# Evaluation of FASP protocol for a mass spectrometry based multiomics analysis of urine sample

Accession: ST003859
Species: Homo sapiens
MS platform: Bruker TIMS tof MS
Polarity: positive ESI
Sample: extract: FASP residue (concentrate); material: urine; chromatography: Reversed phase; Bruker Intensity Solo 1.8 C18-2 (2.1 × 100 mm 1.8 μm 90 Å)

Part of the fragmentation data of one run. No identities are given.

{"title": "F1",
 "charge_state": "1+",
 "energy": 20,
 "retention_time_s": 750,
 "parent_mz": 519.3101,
 "productMz": [113.905, 125.000, 143.136, 160.120, 162.979, 174.908, 176.034, 185.130, 216.756, 223.167, 260.105, 277.015, 287.924, 318.791, 336.746, 342.254, 356.722, 371.256, 383.763, 406.918, 458.520, 473.202, 519.310],
 "I": [1.8, 12.8, 1.8, 1.8, 7.2, 7.2, 9.7, 8.2, 1.8, 5.8, 1.9, 3.5, 1.8, 7.2, 1.8, 7.0, 1.8, 7.8, 10.7, 7.8, 1.8, 8.6, 100.0]}

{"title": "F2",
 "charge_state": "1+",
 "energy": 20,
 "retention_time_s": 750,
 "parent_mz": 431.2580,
 "productMz": [117.054, 174.096, 178.084, 188.891, 212.038, 239.995, 240.095, 244.122, 264.271, 291.047, 309.251, 313.272, 321.701, 333.152, 335.084, 336.199, 337.247, 386.209, 414.841, 431.257],
 "I": [11.1, 9.5, 8.5, 2.0, 2.0, 7.8, 14.5, 7.6, 5.6, 7.6, 7.4, 6.5, 2.0, 5.6, 3.9, 2.0, 3.9, 6.3, 2.0, 100.0]}

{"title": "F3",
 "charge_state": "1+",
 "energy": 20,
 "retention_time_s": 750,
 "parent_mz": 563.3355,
 "productMz": [43.053, 128.887, 166.984, 173.017, 199.092, 233.814, 235.973, 259.128, 263.768, 280.955, 301.233, 328.184, 341.289, 345.017, 458.655, 517.172, 563.334],
 "I": [14.6, 3.3, 19.4, 3.3, 8.1, 3.3, 16.1, 13.9, 3.3, 3.3, 3.3, 3.3, 15.0, 3.3, 3.3, 3.3, 100.0]}

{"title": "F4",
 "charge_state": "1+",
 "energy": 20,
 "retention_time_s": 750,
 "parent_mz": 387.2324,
 "productMz": [79.053, 105.070, 119.083, 122.978, 138.966, 148.120, 157.099, 163.039, 192.069, 215.178, 217.082, 226.925, 247.234, 281.158, 283.062, 328.191, 329.204, 336.133, 353.237, 354.203, 387.233],
 "I": [22.1, 13.1, 19.1, 20.1, 4.5, 18.1, 17.1, 10.1, 23.1, 20.6, 20.6, 4.5, 4.5, 11.6, 13.1, 6.0, 17.6, 18.6, 26.1, 15.6, 100.0]}

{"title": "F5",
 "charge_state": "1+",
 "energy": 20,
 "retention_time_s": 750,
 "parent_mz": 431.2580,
 "productMz": [44.049, 58.062, 155.083, 161.132, 162.987, 164.035, 173.024, 184.069, 187.036, 214.260, 301.248, 309.256, 337.252, 355.263, 357.757, 375.069, 424.320, 431.257],
 "I": [6.9, 1.6, 8.3, 9.6, 1.6, 4.0, 3.3, 5.3, 4.7, 1.6, 3.3, 8.5, 9.3, 4.9, 2.5, 5.6, 10.0, 100.0]}

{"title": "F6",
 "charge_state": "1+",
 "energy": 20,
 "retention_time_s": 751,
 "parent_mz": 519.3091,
 "productMz": [45.033, 107.084, 171.853, 184.071, 189.165, 219.115, 274.197, 291.167, 293.185, 321.989, 339.289, 342.243, 345.238, 361.269, 362.267, 374.682, 377.205, 384.256, 424.900, 429.056, 500.412, 519.312],
 "I": [12.7, 9.5, 1.6, 7.2, 6.5, 4.4, 1.6, 7.6, 8.8, 1.6, 6.9, 1.6, 6.3, 4.9, 7.2, 1.6, 8.3, 4.6, 2.6, 7.0, 4.0, 100.0]}

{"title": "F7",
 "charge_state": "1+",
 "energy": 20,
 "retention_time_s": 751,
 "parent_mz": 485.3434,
 "productMz": [45.033, 61.039, 95.084, 143.087, 216.021, 272.163, 291.238, 299.153, 303.035, 311.258, 359.202, 401.077, 472.467],
 "I": [100.0, 36.0, 39.7, 36.0, 25.7, 18.4, 26.5, 38.2, 24.3, 19.8, 42.7, 25.7, 6.6]}

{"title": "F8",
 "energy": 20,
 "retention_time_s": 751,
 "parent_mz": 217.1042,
 "productMz": [127.017, 133.011, 136.025, 176.121],
 "I": [68.4, 100.0, 66.7, 70.2]}

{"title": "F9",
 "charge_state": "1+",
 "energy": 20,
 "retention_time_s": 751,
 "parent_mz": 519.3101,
 "productMz": [101.969, 146.058, 162.905, 175.113, 204.010, 215.844, 230.290, 287.239, 304.801, 323.257, 335.010, 343.237, 361.961, 367.127, 372.140, 374.026, 432.225, 459.254, 463.255, 519.311],
 "I": [1.6, 2.9, 3.5, 4.6, 4.4, 6.4, 1.6, 6.8, 1.6, 6.8, 5.1, 6.0, 2.4, 1.6, 7.5, 1.6, 6.8, 3.5, 5.7, 100.0]}

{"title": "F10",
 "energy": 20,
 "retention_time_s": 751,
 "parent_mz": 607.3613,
 "productMz": [41.038, 137.055, 203.153, 211.117, 311.150, 342.784, 414.192, 463.250, 471.821, 520.861, 548.922, 550.284, 598.497, 605.533, 605.550, 607.357],
 "I": [31.5, 18.2, 2.4, 6.4, 8.8, 2.4, 7.8, 13.1, 11.8, 9.6, 2.4, 8.3, 2.4, 6.7, 9.1, 100.0]}

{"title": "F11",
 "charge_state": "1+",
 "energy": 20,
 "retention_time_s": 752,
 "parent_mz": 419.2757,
 "productMz": [55.053, 67.052, 89.954, 98.998, 136.043, 153.112, 177.164, 188.999, 206.040, 207.173, 225.184, 243.157, 264.234, 268.280, 293.172, 358.195, 400.302, 405.970, 419.276],
 "I": [64.6, 19.4, 5.1, 5.1, 40.6, 5.1, 17.7, 18.3, 16.0, 19.4, 13.7, 22.3, 9.1, 5.1, 9.7, 27.4, 22.3, 5.1, 100.0]}

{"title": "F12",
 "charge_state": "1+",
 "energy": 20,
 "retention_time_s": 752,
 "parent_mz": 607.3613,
 "productMz": [43.055, 137.057, 175.147, 195.920, 267.806, 276.015, 285.025, 291.116, 305.217, 322.245, 332.224, 345.309, 388.147, 432.935, 507.305, 539.261, 549.149, 549.214, 556.907, 578.411, 582.395, 593.482, 605.310, 605.542, 605.635, 607.358],
 "I": [23.1, 11.4, 9.5, 22.4, 3.4, 8.0, 11.7, 3.8, 6.8, 9.9, 9.1, 12.5, 11.7, 3.4, 3.4, 9.1, 12.9, 10.6, 12.1, 19.3, 3.4, 3.4, 17.4, 27.3, 4.2, 100.0]}

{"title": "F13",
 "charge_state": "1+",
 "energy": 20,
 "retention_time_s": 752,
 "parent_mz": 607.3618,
 "productMz": [68.057, 236.867, 290.166, 395.371, 396.197, 431.236, 432.317, 522.850, 591.963, 605.539, 607.362],
 "I": [26.9, 5.1, 19.4, 5.1, 17.7, 25.7, 18.3, 5.1, 5.1, 14.3, 100.0]}

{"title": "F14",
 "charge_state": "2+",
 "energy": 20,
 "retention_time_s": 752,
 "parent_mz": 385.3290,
 "productMz": [44.048, 47.238, 52.727, 53.038, 57.069, 57.613, 58.073, 60.551, 88.040, 91.727, 159.115, 175.074, 184.073, 221.117, 260.100, 264.266, 265.816, 287.201, 327.523, 331.214, 337.491, 367.247, 387.228, 389.968, 488.980, 516.133, 767.467],
 "I": [17.2, 5.0, 5.0, 22.8, 85.0, 5.6, 28.9, 5.0, 31.7, 5.0, 12.2, 26.1, 100.0, 36.1, 18.3, 20.6, 13.9, 12.2, 5.0, 35.5, 5.0, 6.7, 38.3, 7.2, 5.0, 5.0, 5.0]}

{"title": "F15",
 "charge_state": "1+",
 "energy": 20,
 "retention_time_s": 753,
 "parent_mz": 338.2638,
 "productMz": [41.039, 55.053, 60.079, 81.069, 120.078, 135.869, 151.042, 156.869, 191.090, 256.145, 280.352, 294.109, 297.106, 297.166, 338.263],
 "I": [42.4, 50.2, 20.2, 23.0, 4.9, 3.7, 20.2, 3.7, 17.7, 3.7, 3.7, 8.2, 3.7, 3.7, 100.0]}

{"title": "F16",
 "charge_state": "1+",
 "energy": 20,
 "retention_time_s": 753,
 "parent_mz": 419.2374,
 "productMz": [43.018, 55.067, 57.032, 57.068, 61.043, 67.055, 112.987, 119.047, 137.051, 139.002, 147.078, 155.007, 195.045, 203.070, 217.037, 223.106, 230.187, 243.171, 244.064, 251.074, 265.027, 265.043, 277.200, 303.819, 312.874, 340.251, 362.193, 419.234],
 "I": [35.4, 28.6, 14.3, 69.4, 30.6, 28.6, 33.3, 32.7, 25.2, 12.9, 27.2, 25.9, 6.1, 39.5, 34.7, 52.4, 48.3, 20.4, 37.4, 34.7, 21.1, 38.8, 36.1, 6.1, 6.1, 32.7, 22.4, 100.0]}

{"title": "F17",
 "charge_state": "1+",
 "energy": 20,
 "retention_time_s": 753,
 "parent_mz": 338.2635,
 "productMz": [55.054, 60.080, 62.981, 67.058, 116.064, 117.068, 121.099, 133.064, 163.145, 225.158, 277.991, 279.157, 307.816, 322.200, 338.264],
 "I": [9.0, 7.9, 10.5, 9.4, 10.1, 11.4, 10.3, 6.4, 8.6, 3.3, 3.9, 6.4, 2.0, 7.2, 100.0]}

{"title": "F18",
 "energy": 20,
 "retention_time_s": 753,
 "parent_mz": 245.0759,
 "productMz": [40.294, 41.038, 43.054, 57.069, 69.033, 74.061, 111.635, 119.807, 159.115, 211.110, 218.073],
 "I": [13.2, 76.5, 100.0, 79.4, 13.2, 47.1, 13.2, 16.2, 57.4, 60.3, 13.2]}

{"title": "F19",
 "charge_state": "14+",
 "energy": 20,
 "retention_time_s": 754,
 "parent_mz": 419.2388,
 "productMz": [45.033, 51.414, 59.428, 72.937, 74.542, 121.063, 150.922, 176.670, 179.006, 184.991, 199.019, 202.034, 207.040, 243.170, 277.215, 280.207, 281.119, 290.175, 294.134, 301.419, 319.200, 334.386, 359.267, 382.295, 419.243, 421.218, 422.320, 470.692, 506.349, 515.265, 603.019, 635.210, 659.822, 763.849, 785.221, 895.317],
 "I": [86.6, 11.0, 15.8, 56.1, 11.0, 36.6, 40.2, 11.0, 37.8, 40.2, 57.3, 29.3, 54.9, 100.0, 15.8, 46.3, 24.4, 32.9, 31.7, 11.0, 39.0, 11.0, 47.5, 36.6, 58.5, 11.0, 47.5, 11.0, 13.4, 11.0, 11.0, 11.0, 11.0, 11.0, 11.0, 11.0]}

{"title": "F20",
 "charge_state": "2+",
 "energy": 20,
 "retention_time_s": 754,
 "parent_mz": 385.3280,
 "productMz": [42.734, 43.056, 67.059, 90.373, 98.455, 119.380, 122.102, 125.002, 132.566, 151.106, 157.097, 184.071, 185.122, 194.672, 211.024, 225.158, 235.090, 250.255, 262.248, 264.265, 264.281, 264.294, 278.094, 278.279, 287.202, 296.038, 297.394, 300.304, 320.823, 322.178, 387.228, 387.247, 405.451, 468.057, 519.033, 524.554],
 "I": [7.1, 57.5, 63.0, 7.1, 7.1, 7.1, 40.9, 43.3, 7.1, 33.1, 29.9, 55.1, 8.7, 7.1, 9.4, 33.1, 27.6, 18.1, 29.9, 30.7, 35.4, 52.7, 26.8, 34.6, 15.0, 14.2, 7.1, 7.1, 18.9, 36.2, 100.0, 36.2, 7.1, 7.1, 7.1, 7.1]}

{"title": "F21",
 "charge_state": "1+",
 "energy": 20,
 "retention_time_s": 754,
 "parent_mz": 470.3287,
 "productMz": [45.033, 57.070, 136.928, 164.018, 171.136, 173.208, 238.808, 238.962, 251.099, 314.282, 355.219, 359.217, 369.127, 377.037, 453.308, 455.310],
 "I": [11.7, 13.6, 9.2, 10.8, 100.0, 4.7, 10.3, 10.8, 10.0, 9.2, 7.2, 5.3, 4.7, 11.4, 15.6, 4.7]}

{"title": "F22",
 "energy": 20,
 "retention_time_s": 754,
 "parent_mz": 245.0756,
 "productMz": [43.054, 44.049, 45.032, 56.367, 71.085, 95.305, 127.847, 130.592, 132.286, 186.128, 241.333, 245.074],
 "I": [64.3, 81.4, 100.0, 12.9, 92.9, 12.9, 12.9, 12.9, 12.9, 40.0, 12.9, 67.1]}

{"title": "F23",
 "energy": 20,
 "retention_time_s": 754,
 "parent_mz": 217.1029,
 "productMz": [45.033, 99.948, 143.974, 144.089, 173.064, 173.878, 212.758],
 "I": [100.0, 17.3, 69.2, 98.1, 82.7, 67.3, 17.3]}

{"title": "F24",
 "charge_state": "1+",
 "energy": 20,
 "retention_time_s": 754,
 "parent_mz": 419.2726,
 "productMz": [69.068, 71.094, 119.086, 121.063, 121.958, 147.956, 159.026, 167.179, 168.170, 178.052, 199.019, 202.066, 207.169, 234.158, 242.006, 243.171, 261.099, 264.176, 264.237, 265.834, 273.245, 274.078, 307.193, 341.087, 364.020, 381.792, 383.126, 410.301, 419.271],
 "I": [16.6, 18.5, 16.9, 7.4, 2.4, 13.7, 11.1, 9.2, 9.5, 14.5, 15.6, 10.0, 10.3, 8.7, 10.6, 9.0, 9.0, 2.4, 15.3, 2.4, 2.4, 3.2, 9.2, 2.4, 2.4, 2.4, 2.4, 7.7, 100.0]}

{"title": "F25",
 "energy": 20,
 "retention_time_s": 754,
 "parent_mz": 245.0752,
 "productMz": [41.038, 44.058, 50.237, 53.039, 57.071, 58.065, 68.678, 69.032, 73.028, 77.524, 109.266, 113.181, 133.097, 147.257, 163.047, 188.820, 205.057, 212.526],
 "I": [89.6, 56.9, 15.5, 60.4, 100.0, 98.3, 15.5, 41.4, 50.0, 15.5, 15.5, 15.5, 39.6, 15.5, 79.3, 15.5, 15.5, 15.5]}

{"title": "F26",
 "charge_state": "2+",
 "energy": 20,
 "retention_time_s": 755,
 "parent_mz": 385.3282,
 "productMz": [41.130, 42.086, 43.053, 47.101, 55.054, 57.069, 59.817, 60.087, 94.063, 95.790, 104.105, 124.997, 125.057, 165.988, 167.969, 184.072, 207.099, 216.245, 217.028, 226.466, 236.233, 240.285, 246.921, 250.251, 252.069, 255.436, 264.268, 287.196, 288.193, 302.217, 341.060, 347.526, 349.269, 367.247, 387.235, 389.043],
 "I": [4.7, 37.4, 44.7, 6.8, 32.6, 23.2, 4.7, 18.9, 4.7, 4.7, 21.1, 24.7, 30.0, 29.0, 12.1, 100.0, 22.6, 4.7, 21.6, 4.7, 21.1, 4.7, 27.9, 16.3, 26.3, 4.7, 27.9, 18.4, 15.3, 7.9, 21.1, 4.7, 22.6, 13.7, 92.1, 10.0]}

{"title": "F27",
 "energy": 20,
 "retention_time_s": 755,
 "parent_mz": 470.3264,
 "productMz": [57.069, 121.063, 140.007, 142.939, 162.946, 171.136, 172.140, 239.235, 251.125, 329.169, 377.197, 398.058, 403.034, 409.273, 410.174, 412.159, 434.205, 436.004, 453.022, 453.301],
 "I": [19.4, 15.8, 12.2, 13.2, 12.2, 100.0, 13.8, 22.0, 9.9, 10.2, 12.5, 6.9, 6.2, 11.5, 9.9, 16.4, 10.2, 11.5, 6.9, 10.5]}

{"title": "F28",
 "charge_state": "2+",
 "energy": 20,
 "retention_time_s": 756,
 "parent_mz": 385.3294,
 "productMz": [43.054, 71.929, 91.051, 100.259, 104.106, 108.657, 124.999, 128.015, 149.387, 164.778, 165.104, 184.072, 225.162, 229.189, 252.093, 264.266, 269.677, 277.588, 320.195, 377.120, 387.230, 387.262, 447.252, 486.156, 539.571, 617.634, 618.252, 627.170, 658.240],
 "I": [36.8, 37.7, 42.1, 25.4, 42.1, 7.9, 98.2, 49.1, 14.9, 7.9, 36.8, 83.3, 23.7, 47.4, 29.0, 39.5, 7.9, 36.0, 39.5, 7.9, 100.0, 42.1, 7.9, 21.9, 7.9, 7.9, 7.9, 7.9, 28.1]}

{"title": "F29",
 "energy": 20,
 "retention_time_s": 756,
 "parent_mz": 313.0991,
 "productMz": [41.038, 45.032, 57.032, 61.038, 71.048, 73.030, 195.181, 209.116, 210.125, 221.224, 269.112, 270.108, 271.111, 278.178],
 "I": [100.0, 34.4, 57.8, 81.2, 82.8, 79.7, 14.1, 42.2, 37.5, 37.5, 76.6, 71.9, 64.1, 35.9]}

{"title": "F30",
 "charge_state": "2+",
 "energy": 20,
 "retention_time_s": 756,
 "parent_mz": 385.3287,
 "productMz": [41.038, 42.937, 45.032, 46.736, 55.018, 62.027, 72.088, 88.670, 109.107, 134.065, 139.040, 139.237, 162.952, 166.064, 173.094, 184.070, 188.004, 193.512, 197.043, 203.983, 237.239, 253.276, 254.006, 261.983, 262.063, 271.206, 281.066, 337.237, 387.233, 387.271, 460.697, 767.150],
 "I": [56.2, 7.0, 100.0, 7.0, 39.1, 7.0, 35.9, 7.0, 30.5, 30.5, 7.0, 28.9, 23.4, 45.3, 27.3, 64.8, 28.9, 7.0, 25.8, 27.3, 33.6, 7.0, 28.9, 11.7, 13.3, 43.8, 45.3, 7.0, 58.6, 16.4, 7.0, 31.2]}
